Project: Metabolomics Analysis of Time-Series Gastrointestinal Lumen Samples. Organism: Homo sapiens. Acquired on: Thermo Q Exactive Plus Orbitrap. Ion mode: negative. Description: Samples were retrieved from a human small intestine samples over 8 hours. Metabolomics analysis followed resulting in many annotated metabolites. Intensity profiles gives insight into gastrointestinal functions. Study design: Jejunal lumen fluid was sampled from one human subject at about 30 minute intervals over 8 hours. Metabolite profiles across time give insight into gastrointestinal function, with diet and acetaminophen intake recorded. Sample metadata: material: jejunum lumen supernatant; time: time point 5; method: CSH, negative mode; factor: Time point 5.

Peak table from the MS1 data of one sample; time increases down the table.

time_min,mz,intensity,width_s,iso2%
10.69,212.1263,4.7e5,4,-
10.69,212.0992,1.7e5,4,-
10.69,226.0535,7.6e4,7,-
10.69,210.9306,7.5e4,11,-
10.70,211.2264,2.6e5,13,-
10.70,212.0481,1.8e5,7,-
10.70,234.9808,7.8e4,11,-
10.70,158.9703,7.8e4,17,-
10.70,143.1062,5.1e5,51,-
10.70,156.9796,1.7e5,3,-
10.70,294.1786,7.6e4,6,-
10.70,215.0811,7.4e4,6,-
10.71,213.0895,1.6e5,6,-
10.71,310.9012,1.4e5,6,-
10.71,256.9562,1.4e5,3,-
10.71,192.9572,1.3e5,3,-
10.71,216.9957,8.3e4,13,-
10.71,300.1254,7.4e4,3,-
10.71,933.7236,7.0e4,4,-
10.71,233.1539,6.8e4,7,-
10.73,232.9784,1.6e5,5,-
10.73,129.0541,7.6e4,13,-
10.74,201.6222,1.1e5,5,-
10.75,135.0343,2.6e5,8,-
10.75,215.0804,1.1e5,5,-
10.75,210.9305,1.3e5,5,-
10.75,217.0067,8.5e4,2,-
10.75,246.9801,7.2e4,13,-
10.76,208.9335,1.7e5,4,-
10.76,480.9883,1.3e5,4,-
10.77,140.9858,2.8e5,5,-
10.77,286.1106,1.7e5,4,-
10.77,892.6781,1.2e5,3,-
10.77,172.0964,7.8e4,3,-
10.77,278.9379,7.4e4,7,-
10.77,404.8960,7.2e4,8,-
10.77,212.0926,4.1e5,31,-
10.77,141.0473,2.4e5,3,-
10.77,394.2618,7.3e4,18,-
10.78,213.0890,1.7e5,5,-
10.78,486.8991,1.3e5,8,-
10.78,226.0537,7.7e4,3,-
10.79,284.9895,4.3e5,193,-
10.79,426.9319,2.6e5,3,-
10.79,136.9897,1.4e5,3,-
10.79,352.9766,1.4e5,5,-
10.79,551.0309,1.2e5,4,-
10.79,272.0951,1.1e5,26,-
10.80,254.9600,5.2e5,207,-
10.80,537.0148,2.1e5,3,-
10.80,277.0273,1.6e5,8,-
10.80,302.0876,7.8e4,3,-
10.81,213.0177,1.4e5,1,-
10.81,199.1694,1.3e5,23,-
10.81,215.0810,7.3e4,6,-
10.81,146.0233,7.0e4,10,-
10.83,212.0517,2.2e5,9,-
10.83,213.1346,1.6e5,20,-
10.83,300.1253,7.0e4,3,-
10.83,137.0259,2.0e5,4,-
10.83,220.0189,1.4e5,6,-
10.85,212.0993,2.2e5,8,-
10.85,508.9840,1.9e5,9,-
10.85,274.9707,1.3e5,9,-
10.85,233.1540,7.2e4,4,-
10.86,297.1522,7.6e4,5,-
10.86,274.1803,7.1e4,14,-
10.87,166.9924,1.4e5,2,-
10.88,135.0343,2.5e5,4,-
10.88,213.0890,1.7e5,4,-
10.88,388.0284,1.6e5,2,-
10.88,370.2427,1.4e5,2,-
10.88,302.0874,7.2e4,3,-
10.88,434.9797,6.9e4,4,-
10.88,482.3316,1.2e5,13,-
10.88,418.9118,7.2e4,8,-
10.89,176.9823,2.2e5,3,-
10.89,215.0806,7.8e4,7,-
10.89,240.1049,7.4e4,14,-
10.90,148.1117,1.9e5,2,-
10.91,212.1027,1.2e5,5,-
10.92,819.6382,1.4e5,10,-
10.92,227.2007,1.3e5,10,-
10.92,246.9801,7.8e4,10,-
10.93,135.0344,2.0e5,7,-
10.93,213.0216,1.6e5,7,-
10.93,292.8903,1.4e5,4,-
10.93,444.9828,6.9e4,8,-
10.93,363.2562,1.2e5,8,-
10.93,445.3525,7.1e4,9,-
10.94,341.1265,7.6e4,10,-
10.95,158.9701,8.0e4,3,-
10.96,171.1377,2.2e5,8,-
10.96,439.2823,1.9e5,6,-
10.96,196.0238,1.4e5,4,-
10.96,217.0379,7.1e4,4,-
10.96,141.0460,3.1e5,20,-
10.96,141.0092,2.3e5,9,-
10.96,226.0897,2.0e5,6,-
10.96,199.1694,1.6e5,11,-
10.96,396.9705,8.0e4,24,-
10.96,252.9462,6.9e4,8,-
10.97,394.2620,1.0e5,14,-
10.97,216.9957,8.1e4,8,-
10.97,564.9876,8.0e4,17,-
10.97,235.9723,7.1e4,6,-
10.98,470.2668,1.1e5,11,-
10.98,183.0318,7.7e4,3,-
10.98,466.9723,6.8e4,5,-
10.99,218.0053,3.8e5,227,-
10.99,215.0088,1.8e5,8,-
10.99,551.0308,1.3e5,3,-
10.99,382.9552,7.1e4,4,-
10.99,280.9777,2.1e5,4,-
10.99,212.0457,1.4e5,4,-
10.99,705.5515,1.2e5,5,-
10.99,129.0542,7.7e4,12,-
10.99,300.1253,7.3e4,2,-
10.99,777.5906,6.9e4,10,-
11.00,173.1169,7.2e4,4,-
11.01,115.9191,1.9e5,3,-
11.01,383.1738,7.3e4,3,-
11.01,468.9688,1.5e5,8,-
11.01,482.3319,1.4e5,8,-
11.02,455.2488,1.3e5,8,-
11.02,318.9792,1.3e5,3,-
11.03,212.0995,2.0e5,4,-
11.04,619.4602,1.6e5,10,-
11.04,274.1805,7.5e4,10,-
11.05,302.0878,7.5e4,10,-
11.05,316.9833,2.7e5,6,-
11.06,212.0550,3.6e5,8,-
11.06,891.6769,2.9e5,4,-
11.06,135.0344,2.3e5,2,-
11.06,400.9817,7.1e4,5,-
11.07,481.3292,4.0e5,15,-
11.07,140.9849,3.5e5,11,-
11.07,507.3736,2.4e5,14,-
11.07,344.9293,2.4e5,17,-
11.07,286.1107,2.0e5,5,-
11.07,256.0820,1.8e5,5,-
11.07,213.0890,1.7e5,32,-
11.07,434.9798,1.3e5,4,-
11.07,486.8989,1.3e5,8,-
11.07,418.9122,6.9e4,3,-
11.08,284.2668,2.0e5,5,-
11.08,494.9195,1.3e5,4,-
11.08,196.0237,8.1e4,7,-
11.08,337.2351,7.6e4,8,-
11.08,255.1529,7.5e4,9,-
11.08,220.9948,1.6e5,3,-
11.08,359.0302,1.3e5,5,-
11.08,466.9725,1.3e5,11,-
11.08,356.2797,7.5e4,11,-
11.08,226.0536,7.0e4,3,-
11.08,286.9108,7.0e4,5,-
11.09,135.0344,2.8e5,17,-
11.09,300.1254,8.3e4,5,-
11.10,210.0585,2.7e5,37,-
11.10,370.2432,1.4e5,2,-
11.10,215.0802,1.1e5,7,-
11.10,820.6414,8.3e4,4,-
11.10,183.0320,8.0e4,5,-
11.10,220.0188,7.7e4,3,-
11.10,417.3209,7.1e4,5,-
11.10,143.9899,1.5e5,4,-
11.10,198.9743,7.7e4,12,-
11.10,441.0332,7.2e4,3,-
11.10,877.6601,6.8e4,4,-
11.11,216.9957,8.1e4,8,-
11.11,934.7256,7.9e4,5,-
11.12,427.0174,2.4e5,4,-
11.12,213.0200,1.6e5,9,-
11.13,137.0260,2.4e5,10,-
11.13,141.0087,2.3e5,7,-
11.13,160.9723,1.2e5,31,-
11.13,245.0671,8.5e4,9,-
11.13,483.3263,1.4e5,3,-
11.14,172.0965,1.4e5,3,-
11.14,158.9702,7.6e4,19,-
11.14,252.9462,7.1e4,10,-
11.15,141.0455,3.1e5,6,-
11.15,213.1331,1.7e5,8,-
11.16,233.9231,1.5e5,3,-
11.16,316.9831,2.0e5,4,-
11.16,138.0181,1.2e5,19,-
11.16,232.9644,7.0e4,6,-
11.17,507.3731,2.2e5,3,-
11.17,235.9723,1.3e5,7,-
11.17,302.0878,1.2e5,5,-
11.17,173.1168,7.3e4,6,-
11.17,400.9810,7.3e4,4,-
11.17,308.9508,7.1e4,2,-
11.18,163.1114,2.2e5,12,-
11.18,359.9973,1.3e5,11,-
11.19,211.2263,3.0e5,6,-
11.19,212.0995,2.3e5,5,-
11.19,374.0127,1.9e5,11,-
11.19,384.9702,1.4e5,2,-
11.19,173.9561,1.7e5,5,-
11.19,213.0215,1.7e5,16,-
11.19,215.0809,1.1e5,7,-
11.20,330.9625,1.3e5,13,-
11.21,213.1361,1.5e5,2,-
11.22,141.0102,2.1e5,2,-
11.22,387.0616,2.1e5,4,-
11.22,118.9680,2.1e5,4,-
11.22,359.0304,1.4e5,3,-
11.22,777.5903,6.9e4,9,-
11.22,300.9112,6.9e4,5,-
11.22,366.9924,3.0e5,63,-
11.22,263.0118,2.1e5,3,-
11.22,383.1736,1.5e5,2,-
11.22,370.2434,1.3e5,2,-
11.22,310.9011,1.3e5,11,-
11.22,456.0161,8.0e4,7,-
11.22,270.9743,7.0e4,8,-
11.23,482.9849,1.8e5,3,-
11.25,238.9675,8.1e4,4,-
11.25,216.9957,8.1e4,13,-
11.25,145.0856,6.9e4,2,-
11.26,445.3527,1.4e5,3,-
11.26,404.9506,1.3e5,8,-
11.26,215.0809,8.9e4,8,-
11.27,418.9120,1.5e5,6,-
11.28,440.9478,1.9e5,3,-
11.28,159.9742,4.1e5,93,-
11.28,537.0152,3.0e5,3,-
11.28,388.0285,2.6e5,7,-
11.28,262.0202,2.4e5,5,-
11.28,455.0481,1.7e5,3,-
11.28,448.9954,1.6e5,5,-
11.28,286.9112,1.5e5,2,-
11.28,256.9563,1.4e5,5,-
11.28,220.9948,1.4e5,14,-
11.28,705.5506,7.5e4,9,-
11.29,463.0109,2.3e5,3,-
11.29,465.3237,1.5e5,4,-
11.30,605.0040,1.4e5,3,-
11.31,157.0855,1.6e5,4,-
11.31,331.0354,7.0e4,8,-
11.31,269.0875,2.3e5,2,-
11.31,137.0259,1.6e5,4,-
11.31,511.0158,8.3e4,5,-
11.31,198.9742,7.2e4,10,-
11.32,186.1124,1.9e5,12,-
11.32,819.6380,1.8e5,3,-
11.33,320.9704,8.0e4,13,-
11.33,274.9709,7.8e4,19,-
11.33,382.9554,7.4e4,5,-
11.33,350.9618,8.5e4,14,-
11.33,590.9873,7.3e4,9,-
11.33,218.9624,6.9e4,8,-
11.34,213.1350,1.7e5,7,-
11.34,300.0083,1.4e5,3,-
11.34,286.9109,1.1e5,7,-
11.35,176.9823,2.1e5,9,-
11.35,294.1785,7.7e4,8,-
11.36,137.0260,2.0e5,3,-
11.36,469.0276,5.9e5,76,-
11.36,212.0999,2.3e5,3,-
11.36,497.0006,1.8e5,5,-
11.36,341.1265,7.7e4,8,-
11.37,445.3527,8.0e4,6,-
11.37,356.2797,6.9e4,12,-
11.38,276.9421,2.4e5,8,-
11.38,116.9270,1.7e5,17,-
11.38,234.9199,8.5e4,3,-
11.38,262.9263,8.2e4,9,-
11.38,240.1049,7.9e4,12,-
11.39,198.9742,1.4e5,5,-
11.39,226.0534,1.4e5,8,-
11.39,891.6772,1.3e5,6,-
11.39,129.0541,1.3e5,4,-
11.39,434.9798,7.6e4,10,-
11.39,245.0671,7.5e4,3,-
11.39,258.0787,6.9e4,6,-
11.39,507.3736,2.9e5,6,-
11.39,226.0897,2.3e5,6,-
11.39,373.0456,2.2e5,12,-
11.39,304.2104,1.7e5,4,-
11.39,337.2352,1.6e5,7,-
11.39,619.4599,1.5e5,6,-
11.39,418.9661,1.5e5,9,-
11.39,365.2660,1.5e5,5,-
11.39,210.9307,7.5e4,10,-
11.39,550.9727,7.2e4,3,-
11.40,819.6379,2.0e5,5,-
11.40,138.0181,8.6e4,6,-
11.40,274.1802,8.5e4,16,-
11.40,359.9974,7.6e4,10,-
11.40,396.9703,7.2e4,6,-
11.41,330.9625,1.3e5,6,-
11.41,379.2795,1.0e5,11,-
11.41,142.0217,7.6e4,8,-
11.42,118.0283,2.7e5,6,-
11.42,171.1013,1.5e5,4,-
11.42,215.0807,7.9e4,13,-
11.42,140.9844,3.8e5,10,-
11.42,482.3319,1.4e5,4,-
11.42,394.2619,7.1e4,10,-
11.43,212.1341,6.1e5,4,-
11.43,256.0821,1.6e5,7,-
11.43,336.9088,1.4e5,12,-
11.44,212.0548,3.7e5,13,-
11.44,359.1521,1.6e5,5,-
11.44,405.3029,1.6e5,5,-
11.44,1001.8031,8.6e4,3,-
11.45,330.9990,4.4e5,100,-
11.45,465.3242,2.0e5,5,-
11.45,933.7244,1.9e5,4,-
11.45,212.9263,2.6e5,10,-
11.45,211.2266,2.4e5,2,-
11.45,141.0104,2.4e5,4,-
11.45,416.9526,1.7e5,7,-
11.45,196.0238,1.2e5,16,-
11.45,234.9808,8.7e4,31,-
11.46,212.0518,2.1e5,12,-
11.46,403.3053,7.0e4,8,-
11.47,154.9947,1.8e5,4,-
11.47,480.9883,1.4e5,16,-
11.47,232.1696,1.3e5,4,-
11.47,352.9768,1.2e5,25,-
11.48,140.9860,2.6e5,4,-
11.48,159.1013,1.6e5,4,-
11.48,444.9834,8.4e4,7,-
11.49,356.2796,7.0e4,4,-
11.49,564.9877,6.8e4,12,-
11.50,398.9856,2.9e5,37,-
11.50,497.0007,1.8e5,4,-
11.50,220.0191,1.4e5,4,-
11.50,129.9743,8.2e4,14,-
11.50,155.9455,8.0e4,20,-
11.50,466.9719,7.8e4,11,-
11.51,183.0318,1.4e5,3,-
11.51,234.9199,1.3e5,6,-
11.51,215.0814,1.1e5,4,-
11.51,381.0081,4.3e5,111,-
11.51,115.9191,1.9e5,3,-
11.52,186.1123,2.0e5,4,-
11.52,409.2434,1.7e5,7,-
11.52,468.9689,1.6e5,4,-
11.52,934.7269,1.6e5,13,-
11.52,370.2427,1.6e5,3,-
11.52,274.9709,7.8e4,6,-
11.52,211.0661,7.6e4,3,-
11.52,445.3526,6.8e4,4,-
11.53,413.0019,3.3e5,44,-
11.53,141.0098,2.5e5,4,-
11.53,430.9678,1.5e5,7,-
11.53,297.1520,7.7e4,19,-
11.53,225.1095,7.1e4,3,-
11.54,314.9679,7.4e4,7,-
11.54,212.0993,1.8e5,2,-
11.54,300.0083,8.0e4,8,-
11.55,263.0118,2.2e5,24,-
11.55,508.9836,2.2e5,3,-
11.55,292.8905,1.2e5,7,-
11.55,286.9110,7.3e4,8,-
11.56,318.9792,6.9e4,5,-
11.57,224.0222,2.4e5,16,-
11.57,215.0034,3.9e5,140,-
11.57,344.9294,2.3e5,3,-
11.57,248.9961,2.2e5,14,-
11.57,216.9957,9.1e4,8,-
11.58,305.0585,5.0e5,32,-
11.58,345.0145,4.7e5,43,-
11.58,176.9824,2.1e5,3,-
11.58,384.9702,1.9e5,4,-
11.58,372.2745,7.4e4,7,-
11.59,619.0189,1.3e5,7,-
11.59,396.9703,8.3e4,5,-
11.59,158.9703,8.1e4,14,-
11.59,262.9263,8.1e4,10,-
11.60,181.0080,2.0e5,9,-
11.60,146.0233,1.4e5,6,-
11.60,336.9088,1.2e5,14,-
11.60,579.0034,7.2e4,8,-
11.61,322.9477,1.6e5,10,-
11.61,494.9685,1.3e5,4,-
11.62,137.0259,2.1e5,5,-
11.62,511.0158,7.5e4,16,-
11.63,348.9650,3.1e5,25,-
11.63,213.0218,1.6e5,8,-
11.63,455.0123,7.1e5,95,-
11.63,116.9709,4.7e5,72,-
11.63,347.0101,1.9e5,4,-
11.63,213.1330,1.8e5,18,-
11.63,306.9544,1.6e5,3,-
11.63,220.9948,1.4e5,11,-
11.63,444.9836,1.3e5,7,-
11.63,605.0031,8.1e4,8,-
11.63,550.9721,7.6e4,10,-
11.63,213.0146,7.3e4,13,-
11.64,440.9965,6.3e5,95,-
11.64,118.9680,1.9e5,16,-
11.65,291.0429,4.2e5,41,-
11.65,316.9836,2.6e5,9,-
11.65,304.2108,1.3e5,6,-
11.65,212.0463,1.1e5,5,-
